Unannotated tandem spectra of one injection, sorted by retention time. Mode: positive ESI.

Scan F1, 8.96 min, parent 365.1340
#m/z  intensidad
365.132  100
363.313  7
363.178  23
349.383  6
336.291  5
209.030  9
201.168  8
179.183  9
132.101  8
125.127  9
123.128  14
107.084  15
98.106  12
87.042  27

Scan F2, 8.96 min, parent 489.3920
#m/z  intensidad
489.393  100
487.387  14
487.322  10
469.384  8
431.224  10
353.288  15
287.240  16
226.097  26
205.130  24
189.094  24
119.090  25
101.063  11

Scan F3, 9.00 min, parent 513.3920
#m/z  intensidad
513.386  100
455.398  22
453.380  38
263.194  55
254.187  22
203.180  94
201.167  35
191.186  57
191.173  48
190.167  21
189.162  54
177.167  22
175.146  30
119.103  27

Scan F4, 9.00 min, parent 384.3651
#m/z  intensidad
382.407  52
379.836  56
370.857  34
366.374  100
365.232  59
349.379  50
347.149  88
338.356  45
329.199  59
252.069  69
197.117  83
177.129  50
177.095  67
100.080  91

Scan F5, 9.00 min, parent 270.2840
#m/z  intensidad
252.121  100
213.152  29
195.141  60
188.104  93
153.125  78
151.106  70
143.104  74
125.128  88

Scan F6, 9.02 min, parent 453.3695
#m/z  intensidad
453.366  100
393.338  27
263.190  9
261.189  14
215.187  11
213.163  11
203.176  22
202.163  17
191.182  19
189.156  11
137.131  10
124.088  10
123.118  10
95.087  12

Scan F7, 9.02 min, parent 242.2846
#m/z  intensidad
163.052  59
123.081  100

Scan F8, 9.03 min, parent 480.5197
#m/z  intensidad
477.302  50
451.755  41
425.332  72
395.285  91
347.320  78
228.230  47
207.187  50
207.091  60
203.063  84
175.143  85
165.063  62
155.103  74
111.078  88
87.039  100

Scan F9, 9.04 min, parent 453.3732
#m/z  intensidad
394.377  48
393.325  55
311.995  44
263.215  57
243.196  60
215.185  57
199.141  48
193.189  69
191.169  81
138.109  43
137.136  100
135.123  45
123.118  48
95.044  46

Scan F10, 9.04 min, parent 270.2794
#m/z  intensidad
251.191  88
217.082  100
213.268  26
213.032  48
181.028  60
167.102  59
119.078  94

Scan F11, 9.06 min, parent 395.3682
#m/z  intensidad
395.371  100
235.246  16
227.216  16
209.157  13
199.149  12
189.123  11
186.132  11
174.133  11
169.180  11
111.113  13
99.055  10
95.084  12
93.082  12
85.112  13

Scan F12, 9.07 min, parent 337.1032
#m/z  intensidad
335.146  54
322.328  46
321.319  49
303.260  85
303.199  47
301.212  81
293.212  71
283.169  51
221.067  72
173.093  64
155.068  69
135.122  100

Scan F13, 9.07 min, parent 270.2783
#m/z  intensidad
270.281  100
253.143  14
235.207  20
229.225  29
211.171  25
193.176  15
172.168  19
169.129  31
151.129  22
108.094  39

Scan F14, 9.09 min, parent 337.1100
#m/z  intensidad
337.108  100
335.256  12
335.195  4
334.318  3
319.266  5
318.250  8
303.291  7
300.212  8
297.353  9
291.204  5
254.190  13
128.112  11
111.046  15
97.065  16

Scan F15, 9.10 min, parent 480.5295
#m/z  intensidad
477.491  72
341.265  72
284.242  92
282.274  71
264.269  51
257.277  59
256.257  66
251.095  58
227.223  56
226.221  100
225.220  61
161.135  54
160.075  57
155.101  53

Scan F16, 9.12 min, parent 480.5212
#m/z  intensidad
426.254  40
282.285  100
267.139  44
256.266  47
243.280  48
236.153  54
228.255  47
226.196  67
225.262  61
188.113  39
181.113  42
123.071  40
99.040  72
95.091  64

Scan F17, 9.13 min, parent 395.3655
#m/z  intensidad
395.361  100
393.310  5
378.244  4
315.305  4
255.213  6
213.162  6
173.132  9
159.107  5
147.114  8
145.115  4
145.092  5
133.101  7
95.076  4
93.069  4

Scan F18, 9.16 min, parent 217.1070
#m/z  intensidad
217.103  100
216.170  17

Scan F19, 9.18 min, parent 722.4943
#m/z  intensidad
664.466  35
663.460  100
608.408  15
607.403  36
552.341  11
551.330  21
496.277  25
495.272  52
440.214  8
439.208  45
383.142  36
328.087  9
327.077  16
251.049  14

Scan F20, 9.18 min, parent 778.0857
#m/z  intensidad
778.096  45
776.545  21
775.766  11
736.096  16
736.038  13
694.971  17
694.080  34
693.998  100
561.981  21
495.243  13
184.964  14
176.126  13
153.088  16
107.087  13

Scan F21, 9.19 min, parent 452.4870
#m/z  intensidad
452.487  100
410.996  6
312.311  10
303.264  9
284.299  10
283.258  5
273.165  6
261.214  3
256.274  4
256.251  7
228.234  12
225.039  6
213.150  11
109.098  11

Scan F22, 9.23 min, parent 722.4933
#m/z  intensidad
665.454  12
664.447  38
663.547  16
663.437  100
608.381  19
607.375  43
552.318  18
551.315  42
496.259  24
495.251  72
440.196  20
439.200  47
383.130  29
327.069  35

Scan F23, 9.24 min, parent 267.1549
#m/z  intensidad
249.175  72
185.121  39
123.094  100

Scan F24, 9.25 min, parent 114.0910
#m/z  intensidad
114.091  100
114.074  31
114.027  12

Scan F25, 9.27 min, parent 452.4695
#m/z  intensidad
452.475  100
450.203  15
449.903  12
417.212  13
286.288  15
285.138  15
267.137  15
257.226  15
256.262  11
255.246  13
228.256  15
228.197  27
181.132  12
101.054  19

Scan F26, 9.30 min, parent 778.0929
#m/z  intensidad
775.669  21
736.036  31
694.079  31
693.975  100
664.460  23
495.284  24
429.945  58
299.216  28
299.064  21
215.964  23
183.105  44
175.134  29
158.129  23
117.092  31

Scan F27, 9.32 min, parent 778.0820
#m/z  intensidad
778.072  46
737.033  35
736.059  31
735.998  29
735.895  42
694.060  44
693.989  100
341.933  25
337.951  23
327.072  28
315.929  23
175.145  28
173.145  26
87.046  25

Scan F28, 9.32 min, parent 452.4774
#m/z  intensidad
375.180  68
361.297  55
337.327  100
321.159  90
309.246  44
305.190  81
284.279  73
282.156  26
265.145  68
203.157  23
126.050  52
113.062  74
101.057  68

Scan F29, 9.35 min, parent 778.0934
#m/z  intensidad
736.100  29
736.019  31
694.989  21
693.991  100
693.942  29
693.864  23
561.961  27
552.363  19
246.939  26
227.189  24
173.181  21
157.119  20
105.067  21
99.081  23

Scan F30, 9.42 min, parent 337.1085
#m/z  intensidad
337.103  100
321.329  18
321.299  13
319.277  10
279.160  17
268.266  10
235.178  12
221.180  16
163.108  5
133.101  15
114.073  15
100.068  13
97.098  20

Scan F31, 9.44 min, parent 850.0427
#m/z  intensidad
809.077  11
809.002  30
808.018  100
675.995  23
543.972  9
451.954  10
236.963  12
233.182  9
231.185  12
176.137  9
175.140  15
173.155  12
173.133  14
115.089  9

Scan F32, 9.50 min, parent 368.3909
#m/z  intensidad
351.311  67
344.165  21
326.994  35
309.130  100
307.381  31
291.256  38
257.180  73
251.191  82
173.123  59
97.075  27

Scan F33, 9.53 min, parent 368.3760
#m/z  intensidad
366.224  75
333.248  54
331.292  26
311.227  44
291.257  50
291.202  41
285.087  55
265.071  43
211.145  26
165.149  42
161.135  40
117.090  100
117.074  47
102.092  51

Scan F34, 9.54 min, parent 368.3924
#m/z  intensidad
361.973  63
327.172  23
285.022  62
245.107  38
219.197  52
203.115  34
193.084  29
190.143  36
153.088  100

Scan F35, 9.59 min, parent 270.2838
#m/z  intensidad
253.071  22
243.903  46
151.104  100
117.067  73

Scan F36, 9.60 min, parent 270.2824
#m/z  intensidad
254.231  77
254.100  44
235.164  39
233.131  46
215.111  70
196.126  58
180.123  74
153.085  100
145.105  42
131.083  61
113.052  24
93.059  66

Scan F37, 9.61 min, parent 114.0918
#m/z  intensidad
114.091  100
97.101  14

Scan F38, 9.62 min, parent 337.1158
#m/z  intensidad
335.285  98
335.182  52
335.148  100
321.175  52
283.224  84
271.201  68
240.229  66

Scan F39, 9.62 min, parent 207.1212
#m/z  intensidad
207.123  100
165.119  17
162.155  16
109.070  29

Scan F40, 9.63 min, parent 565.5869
#m/z  intensidad
563.563  14
563.400  16
327.306  14
311.309  24
310.339  35
310.297  100
309.314  27
299.321  24
299.300  21
284.273  20
283.299  14
283.276  26
282.270  73
281.311  21

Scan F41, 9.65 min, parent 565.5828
#m/z  intensidad
355.368  10
327.316  12
311.301  18
310.342  21
310.304  51
309.320  18
300.304  10
299.281  37
283.269  11
282.294  27
282.262  100
281.278  16
175.128  10
149.119  9

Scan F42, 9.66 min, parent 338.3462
#m/z  intensidad
321.327  54
321.301  69
304.322  100
285.253  80
226.218  52
213.234  65
197.126  80
175.140  15
168.135  42
121.061  45
114.092  71

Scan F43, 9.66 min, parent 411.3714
#m/z  intensidad
327.303  59
306.008  54
275.252  56
232.245  50
207.209  100
203.095  50
201.106  85
177.121  58
138.060  52
125.130  53
124.086  57
117.093  49
115.074  56
95.083  47

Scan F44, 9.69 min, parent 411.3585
#m/z  intensidad
411.354  100
409.219  7
393.266  5
381.150  8
353.258  5
275.267  12
275.249  12
272.201  7
194.197  6
192.182  9
191.174  7
175.143  6
161.066  8
159.118  17

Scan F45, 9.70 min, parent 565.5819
#m/z  intensidad
563.267  12
329.189  12
327.366  12
327.334  17
327.310  15
312.324  24
311.306  15
310.309  89
309.322  37
308.310  19
299.300  51
283.283  28
282.275  100
281.300  21

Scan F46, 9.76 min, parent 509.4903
#m/z  intensidad
300.318  37
282.284  48
282.227  56
281.308  34
281.265  31
273.247  25
271.292  24
265.200  37
255.214  46
254.252  100
254.196  60
253.259  31
133.079  29
99.085  25

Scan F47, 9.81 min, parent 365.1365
#m/z  intensidad
365.139  100
363.147  9
347.217  14
330.128  8
305.239  7
243.113  8
239.106  8
237.106  8
209.120  11
188.055  11
169.079  9
157.105  10
145.026  10
115.067  7

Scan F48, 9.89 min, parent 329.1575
#m/z  intensidad
310.219  58
293.288  65
293.206  63
255.120  62
253.163  34
207.125  100
191.170  92
169.050  79
162.993  16
162.904  64
137.053  66
113.062  48

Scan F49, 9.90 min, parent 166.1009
#m/z  intensidad
166.102  100
125.086  9
124.092  41

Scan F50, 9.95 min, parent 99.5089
#m/z  intensidad
90.949  91
88.000  100

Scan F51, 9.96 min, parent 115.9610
#m/z  intensidad
113.969  62
108.063  42
100.111  71
98.954  100
95.926  49
93.969  19
92.938  81

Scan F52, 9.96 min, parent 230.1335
#m/z  intensidad
230.130  100
200.143  6
190.962  2
188.990  3
188.962  6
187.991  3
187.964  3
185.989  3
182.945  6
157.986  4
146.930  3
143.978  5
142.959  2
108.070  4

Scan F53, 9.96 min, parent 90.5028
#m/z  intensidad
87.997  100
87.002  50

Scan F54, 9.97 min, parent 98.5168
#m/z  intensidad
92.950  47
90.956  43
89.952  41
88.002  45
87.007  100
86.992  58

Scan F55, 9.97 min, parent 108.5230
#m/z  intensidad
98.015  100
87.001  19
86.006  23
77.996  16

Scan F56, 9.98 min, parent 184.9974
#m/z  intensidad
181.974  14
179.983  66
161.979  100
160.970  37
159.974  19
143.961  39
140.998  22
139.979  15
127.976  23
117.980  83
115.957  17
114.967  21
99.974  14
98.963  14

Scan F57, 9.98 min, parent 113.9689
#m/z  intensidad
108.971  100
93.970  28
90.939  39

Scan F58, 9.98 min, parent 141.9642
#m/z  intensidad
140.004  10
139.985  8
133.988  13
133.963  9
131.984  100
131.966  56
118.954  9
115.980  19
115.960  12
113.972  77
113.960  56
98.981  9
97.973  69
96.971  8

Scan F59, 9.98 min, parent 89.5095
#m/z  intensidad
88.007  6
87.008  100
86.015  1
77.991  5

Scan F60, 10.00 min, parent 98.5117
#m/z  intensidad
97.010  23
96.015  14
90.949  16
88.949  9
87.003  100
77.997  10

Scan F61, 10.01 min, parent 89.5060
#m/z  intensidad
87.105  2
87.001  100
86.004  6
81.934  2
78.076  2
77.994  17

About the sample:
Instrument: maXis
Study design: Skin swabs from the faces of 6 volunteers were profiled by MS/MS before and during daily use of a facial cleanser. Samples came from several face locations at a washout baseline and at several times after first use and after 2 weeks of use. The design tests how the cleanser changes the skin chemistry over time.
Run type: blank
Study: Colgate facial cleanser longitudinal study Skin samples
